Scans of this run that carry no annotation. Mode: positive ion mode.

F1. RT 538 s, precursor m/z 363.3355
# Peak m/z	abundance
111.1156	6
142.0777	8
149.1328	9
157.1010	22
158.1022	7
159.1190	14
183.1193	7
226.9633	8
284.2943	100
285.2960	8

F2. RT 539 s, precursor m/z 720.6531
# Peak m/z	abundance
306.2762	100
307.2777	30
327.2293	4
363.3004	4
376.3144	5
434.2917	4
437.3011	64
438.3047	16
439.3112	7
455.3115	10

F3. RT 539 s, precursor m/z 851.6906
# Peak m/z	abundance
158.9600	3
434.2956	3
437.3019	100
438.3058	19
439.3131	7
440.3122	3
455.3156	5

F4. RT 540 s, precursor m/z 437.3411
# Peak m/z	abundance
207.0936	70
208.0977	45
294.0646	59
306.2407	42
311.2715	72
315.2231	46
331.2446	42
362.3051	45
379.4556	46
435.3660	100

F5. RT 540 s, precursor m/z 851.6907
# Peak m/z	abundance
434.2986	7
434.7939	3
435.2930	5
437.3022	100
438.3048	33
439.3067	8
455.3133	8
456.3140	3

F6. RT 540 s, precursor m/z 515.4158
# Peak m/z	abundance
205.0833	37
237.1431	38
245.1168	48
372.2607	37
413.2658	100
414.2672	37
437.3000	55
438.3096	43
497.3598	28
498.3620	35

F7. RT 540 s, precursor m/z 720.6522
# Peak m/z	abundance
137.0570	6
284.2955	7
304.2545	10
306.2747	100
307.2788	31
308.2842	10
337.2408	6
437.3021	83
438.3014	32
455.3013	9

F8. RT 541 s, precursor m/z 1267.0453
# Peak m/z	abundance
437.3014	100
438.3052	35
439.3083	9
455.3113	4
456.3176	3
851.6121	29
852.6190	17
853.6187	6

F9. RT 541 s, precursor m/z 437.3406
# Peak m/z	abundance
180.1070	37
207.0987	64
306.2404	100
320.2484	47
330.2371	38
397.2547	45
434.2901	47
435.2759	58
435.3175	58
435.3589	41

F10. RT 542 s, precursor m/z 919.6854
# Peak m/z	abundance
334.3236	18
364.2438	43
437.2963	16
437.3384	17
438.2940	16
505.2886	100
505.7235	21
506.2876	30
507.3020	26
715.9986	17

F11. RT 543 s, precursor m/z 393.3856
# Peak m/z	abundance
147.1135	100
149.1347	62
161.1357	65
162.1351	84
163.1501	59
189.1697	89
192.1197	58
244.1478	68
323.2753	59
391.2737	87

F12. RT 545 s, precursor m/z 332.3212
# Peak m/z	abundance
151.8688	85
199.1815	61
216.2566	74
255.1309	82
281.0123	100
305.8806	65
317.2834	69
318.2946	94
330.2874	93

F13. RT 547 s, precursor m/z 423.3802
# Peak m/z	abundance
131.0867	69
133.0651	67
163.1466	100
213.1664	74
269.2332	68
288.9206	78
310.3103	80
393.3540	89
420.3386	65
421.3157	72

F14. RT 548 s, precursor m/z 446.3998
# Peak m/z	abundance
137.0577	100
153.0517	75
317.2482	27
332.2923	71
333.2975	31
334.3018	23
381.2922	28
413.3418	42
443.3457	33
444.3536	62

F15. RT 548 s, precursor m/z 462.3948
# Peak m/z	abundance
137.0524	13
234.1449	21
235.1429	11
278.2018	21
332.2563	100
333.2563	18
334.2571	14
346.2713	28
432.3385	12
459.3813	14

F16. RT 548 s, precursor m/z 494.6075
# Peak m/z	abundance
139.0775	46
195.1244	46
206.1102	54
208.0819	57
226.9481	100
259.7193	45
288.9218	62
409.1575	48
451.3144	69
455.1359	50

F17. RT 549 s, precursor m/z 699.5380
# Peak m/z	abundance
226.9495	57
332.2877	26
348.2502	26
387.2531	25
388.3236	100
391.3278	39
391.8647	26
394.2672	80
697.5179	48
697.5811	25

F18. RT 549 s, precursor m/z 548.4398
# Peak m/z	abundance
218.1532	23
247.1610	20
318.2035	36
332.2545	100
400.2825	47
416.3194	23
417.3196	19
449.2961	22
488.3744	53
489.3759	23

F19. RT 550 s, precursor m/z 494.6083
# Peak m/z	abundance
99.0084	35
113.0635	37
202.0996	46
242.2855	39
251.0623	36
437.3271	42
450.3062	87
451.3274	100
452.3173	70
461.3336	45

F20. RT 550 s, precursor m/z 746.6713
# Peak m/z	abundance
234.1080	10
319.1543	7
332.2912	100
333.2956	34
364.2466	16
437.3046	13
447.3055	8
448.2893	8
466.5257	11
743.5572	7

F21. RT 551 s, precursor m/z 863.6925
# Peak m/z	abundance
437.3013	74
438.3072	15
439.3071	10
440.3028	10
449.3012	100
450.3049	21
451.3158	24
452.3167	20
455.3117	15
483.2865	9

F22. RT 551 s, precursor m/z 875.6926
# Peak m/z	abundance
324.1646	7
377.3105	8
446.3587	7
449.3018	100
450.3066	36
451.1977	7
451.3167	33
452.3205	13
467.3141	14
660.4521	8

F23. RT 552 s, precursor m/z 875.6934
# Peak m/z	abundance
315.2229	5
375.3008	5
376.3139	5
446.3567	17
449.3005	100
450.3070	32
451.3121	28
452.3178	10
463.3589	6
467.3165	9

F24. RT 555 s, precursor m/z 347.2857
# Peak m/z	abundance
98.1072	45
133.1131	50
166.9971	44
246.1134	45
261.0872	45
264.1670	45
277.2145	42
329.2854	100
345.0954	42
345.1487	54

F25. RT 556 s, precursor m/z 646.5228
# Peak m/z	abundance
137.0568	28
332.2920	89
332.3790	13
333.2940	59
333.3323	15
334.3027	34
400.3185	100
401.3237	21
446.3191	35
447.3300	33

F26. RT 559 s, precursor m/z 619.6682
# Peak m/z	abundance
47.9253	9
281.1558	9
293.2830	10
295.2813	10
310.3088	100
310.7556	8
311.3119	42
431.1770	9
550.4023	9
617.4288	10

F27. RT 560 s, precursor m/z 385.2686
# Peak m/z	abundance
125.1334	50
277.2945	42
310.3102	100
315.2263	99
316.2291	59
365.3215	57
369.3328	63
382.4459	64
383.2218	81
383.2665	56

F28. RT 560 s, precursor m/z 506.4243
# Peak m/z	abundance
185.0360	7
197.1132	8
234.1059	10
234.1548	8
332.2556	100
333.2544	12
364.2397	13
393.2834	8
417.3199	8
441.2946	9

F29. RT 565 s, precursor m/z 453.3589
# Peak m/z	abundance
150.1055	92
153.0162	67
154.0568	82
177.1394	87
205.0641	100
251.1221	78
267.1778	80
424.2495	80
436.2331	87
450.3887	75

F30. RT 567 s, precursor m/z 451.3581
# Peak m/z	abundance
123.0427	80
142.1667	87
167.1100	83
180.0908	82
185.1171	77
194.0914	80
199.1676	75
215.0141	100
269.1885	75
438.3427	82

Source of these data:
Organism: Cyanobacteria
MS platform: maXis
Preparation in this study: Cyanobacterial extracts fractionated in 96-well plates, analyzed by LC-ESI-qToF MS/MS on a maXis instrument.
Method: LC-ESI-qToF MS/MS, maXis
Project: Cyanobacteria
